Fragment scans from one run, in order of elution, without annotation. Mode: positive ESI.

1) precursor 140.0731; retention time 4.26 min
strong (>30%): 98.9775 54.9874 71.9531
medium (5-30%): 56.9651

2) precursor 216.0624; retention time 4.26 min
strong (>30%): 98.9775
medium (5-30%): 172.0707 142.0208 54.9863 86.0974 72.9615 84.9978 100.0767 113.0058 118.0919 156.0371 157.0464 173.0048

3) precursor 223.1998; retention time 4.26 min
strong (>30%): 106.1163 104.1107 105.1126
medium (5-30%): 98.9775 60.0849 99.9797 141.0427
weak (<5%): 45.0570 54.9853 58.0672 61.0858 102.9695 136.0800

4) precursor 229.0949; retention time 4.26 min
strong (>30%): 70.0654
medium (5-30%): 104.1093 106.1106 102.9296 105.1154 116.0740 120.0857 146.9209 44.0533 56.9672 78.9385 83.9592 86.0935 94.9657 98.9705 99.9825 116.9934 121.1213 124.0512 125.0157 140.0430 141.0493 156.0424 170.0580
weak (<5%): 149.8294 150.9652 151.9909 153.0287 154.9803 157.0270 161.0126 164.8316 165.0555 167.0457 167.8459 169.0314

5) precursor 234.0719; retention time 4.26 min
strong (>30%): 102.9724 111.0468 155.0748 83.0513 60.9595 89.0605 98.9802 118.0904 173.0825
medium (5-30%): 45.0353 55.0583 70.0713 81.9993 84.0507 86.1001 93.0620 101.0689 104.0376 113.0521 126.0202 127.0779 130.0657 132.0818 139.9482 146.9226 187.9759 191.1667 203.0211 154.8946 155.8932 155.9950 157.0129 158.8178 159.0198 163.8498 164.1989

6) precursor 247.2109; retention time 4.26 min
strong (>30%): 104.1078
weak (<5%): 60.0816

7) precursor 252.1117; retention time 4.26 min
strong (>30%): 170.0562 56.9651 140.0414
medium (5-30%): 124.0465 108.0169 83.9798 188.0703 72.9627 111.0172 122.0278 152.0411 67.9825 82.9847 84.9654 93.9985 97.9942 104.1150 108.9992 109.9934 125.0283 138.0313 142.0576

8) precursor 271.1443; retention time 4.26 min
strong (>30%): 98.9775
medium (5-30%): 170.0544 153.0253 104.1093
weak (<5%): 56.9651

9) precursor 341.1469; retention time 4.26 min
strong (>30%): 98.9789 214.9683 153.0270 170.0562
medium (5-30%): 258.9810 196.9536 208.0196 237.2369 251.0478 281.0631 72.0294 72.9627 74.0060 76.9237 98.0345 124.0465 140.0463 154.9348 163.0305 171.0013 181.0144 184.0714 188.0684 201.0694 210.0372 212.0523 225.0105 232.0039 240.1812 241.9815 253.2370 254.0562 256.9720 257.9665 276.9714 280.0532

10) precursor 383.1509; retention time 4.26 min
strong (>30%): 323.1396 270.0592 301.1490 170.0507
medium (5-30%): 173.1490 210.8119 252.0597 288.0589 319.1579 341.1436 51.0705 86.1040 87.1018 103.0608 104.1136 114.9774 132.0963 154.9418 174.8378 187.0541 210.0474 214.9580 240.9463 254.0718 262.0159 273.0932 283.1497 287.8586 298.0330 310.8719 326.0793 342.1437 354.1135 358.1899 365.1280 258.0546

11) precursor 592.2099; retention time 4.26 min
strong (>30%): 461.1109 427.1258
medium (5-30%): 323.1320 592.2079 93.9004 140.0430 176.0758 230.9690 233.2686 293.2268 301.1417 336.9773 367.6890 380.0500 383.1522 395.9361 400.9744 413.1009 416.2632 431.1025 443.0930 444.0994 465.1243 469.5265 471.1998 479.1095 493.1490 507.1126 526.1758 526.6402 532.2442 542.9450 545.7321 574.1397 576.8301 423.9310

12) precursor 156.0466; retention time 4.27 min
strong (>30%): 58.0661
medium (5-30%): 118.0904 59.0728 83.0602
weak (<5%): 72.9399 91.0597 93.0485

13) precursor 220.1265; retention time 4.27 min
strong (>30%): 90.0566 72.0461 98.0276 124.0794
medium (5-30%): 85.0652 67.0552 95.0506 70.0301 43.0194 59.0501 57.0712 142.0878 73.0300 113.0625 103.0765 69.0714 202.1150 96.0837 184.1039 41.0406 45.0334
weak (<5%): 116.0377 86.0987

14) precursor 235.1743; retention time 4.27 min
strong (>30%): 118.0904
medium (5-30%): 90.0580 98.0262 124.0778 72.0473 85.0665
weak (<5%): 43.0184 56.9672 57.0723 59.0771 67.0540 70.0301 142.0894 184.1000 202.1090

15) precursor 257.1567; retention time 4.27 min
strong (>30%): 140.0696 98.9789
medium (5-30%): 96.0796 216.0638 172.0763

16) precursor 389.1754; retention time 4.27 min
strong (>30%): 258.0749
medium (5-30%): 200.0623 140.0730 128.0016 240.0571 276.0833
weak (<5%): 210.0494

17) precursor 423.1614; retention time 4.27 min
strong (>30%): 258.0704
medium (5-30%): 276.0833 200.0643 210.0555 250.0334 337.1140

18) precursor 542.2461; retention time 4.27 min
strong (>30%): 411.1409
medium (5-30%): 429.1555 219.8607 258.0794 363.1221
weak (<5%): 59.0555 92.9536 195.0726 240.0680 309.0755 314.3630 353.1251 372.9220 409.8567 412.1246 462.1194 471.1998 483.1261 484.1429 512.1953 524.1662

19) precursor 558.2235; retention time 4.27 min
strong (>30%): 427.1229
medium (5-30%): 558.2192 445.1277

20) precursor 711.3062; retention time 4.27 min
strong (>30%): 427.1287 580.2137
medium (5-30%): 558.2126 620.0801 711.2963 99.9853 172.7923 221.9579 282.9038 301.1588 322.7709 339.9765 375.2869 379.0971 483.2559 532.1340 558.1064 562.0243 563.6246 567.1267 580.0309 580.4440 598.2184 614.6920 642.7544 644.2018 651.7214 652.8448 659.2017 665.5132 668.3041 681.2749 454.3428 458.0529 461.9835 463.3862

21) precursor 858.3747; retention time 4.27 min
strong (>30%): 727.2772
medium (5-30%): 580.2103 727.6903 748.1639 797.2361 809.8807 828.7670
weak (<5%): 208.7743 213.0419 217.8150 220.2297 225.7806 232.8502 255.0068 267.0744 278.0835 283.1166 307.1612 313.7105 322.7204 327.7030 342.7367 351.2762 421.9426 422.8524 423.4711 436.0744 445.9138 453.7948 461.4973 469.5295 491.5710 491.9637 508.2114 510.7809 522.1603

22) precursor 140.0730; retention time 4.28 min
strong (>30%): 98.9789 54.9874
medium (5-30%): 71.9531 56.9651

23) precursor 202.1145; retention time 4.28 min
strong (>30%): 156.0425 119.0745 118.0691 98.9761
medium (5-30%): 91.0544 102.9725 54.9885 70.0314 71.9555 95.0534 98.0249 158.0909 41.0424 43.0194 56.9694 57.0723 67.0553 81.0705 99.9826 100.9842 124.0842 142.0979 144.1103
weak (<5%): 56.0145 58.9605 69.0668 73.0349 82.9848 84.0018 85.0704 96.0797 110.0760 112.0145 113.0626 114.0901 117.0664

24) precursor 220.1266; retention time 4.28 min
strong (>30%): 90.0567 98.0249 72.0462 124.0795 43.0185
medium (5-30%): 70.0290 85.0678 67.0553 95.0507 57.0702 59.0512 142.0912 69.0703 103.0780 113.0641 202.1132 73.0312 96.0824 45.0344 184.1021 41.0397 86.0988
weak (<5%): 74.0242 116.0332

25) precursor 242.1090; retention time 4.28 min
strong (>30%): 98.9775 90.0580 99.9769 72.0462
medium (5-30%): 98.0263 124.0779 85.0678 141.0411 242.1085 67.0541 95.0507 69.0703 73.0300 112.0383 142.0895 55.0562 57.0723 59.0545 70.0349 103.0737 113.0641 202.1132 224.0946

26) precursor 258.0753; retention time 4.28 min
strong (>30%): 98.9789 128.0049
medium (5-30%): 156.0021 210.0516 83.9799 200.0684 141.0762
weak (<5%): 99.9811 183.9953

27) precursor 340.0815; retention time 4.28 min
strong (>30%): 98.9789 257.9803 280.0581 256.9700
medium (5-30%): 128.0112 222.0481 241.0033 250.0469 86.1014 155.0312 177.9832 214.9643 216.0495 232.0319 262.0526 69.0726 123.1357 132.1077 137.9885 155.9951 170.0563 170.9868 176.0069 195.9866 200.0704 205.9836 207.0378 210.0536 223.9999 233.9776 240.0617 241.9948 245.8777 282.0490 292.0418 298.0623

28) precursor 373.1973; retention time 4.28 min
strong (>30%): 242.0954 184.0868
medium (5-30%): 243.1286 355.1750 214.9643 218.9553 244.0191 256.9723 260.1133 272.9517 312.9321 325.1742 332.0399 93.9128 113.0178 128.0096 136.0768 140.0215 140.9076 163.1580 170.0215 181.9612 188.0666 198.9925 199.9691 200.9779 202.9292 206.0643 214.0874 222.0481 226.0110 240.9880 250.0358 251.0636 262.0639 270.0594

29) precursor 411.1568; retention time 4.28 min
strong (>30%): 280.0558 281.0939 363.1411 242.0932 329.0530 393.1365 411.1611 250.0425
medium (5-30%): 184.0868 328.0595 337.0962 120.0750 120.8895 180.0044 199.9611 207.8373 222.0167 227.1809 232.0362 232.2311 235.9207 237.0748 238.9264 256.9497 262.0457 270.0548 273.9952 291.0316 298.0696 299.0920 309.0584 312.0825 319.1255 335.0789 346.0648 370.1024

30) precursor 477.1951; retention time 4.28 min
strong (>30%): 477.1892 258.0728 459.1909
medium (5-30%): 357.0421 388.1368 411.1497 417.1271 128.0049 276.0789 347.1297 429.1675
weak (<5%): 132.9603 138.8400 139.1664 187.9626 200.0724 214.1060 238.1905 240.0595 253.9892 256.9632 258.9880 262.0412 286.1731 299.8824 304.0438 311.7127 329.1116 337.1582 344.0364 346.0335 355.1009 356.0072 371.7427 372.0733 372.9630

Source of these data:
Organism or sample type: Homo sapiens
Instrument: ABI Sciex 6600 TripleTOF
Preparation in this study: Cells extracted with acetonitrile:methanol:water 2:2:1 with labeled internal standards, homogenized, sonicated, dried, reconstituted in 50% acetonitrile; HILIC (BEH Amide) UPLC with TripleTOF 6600 IDA, positive mode.
Sample: genotype: wild type; material: breast cancer cells; strain: MCF-7; chromatography: Reversed phase; ACQUITY UPLC BEH Amide (100 x 2.1mm,1.7um)
Dataset: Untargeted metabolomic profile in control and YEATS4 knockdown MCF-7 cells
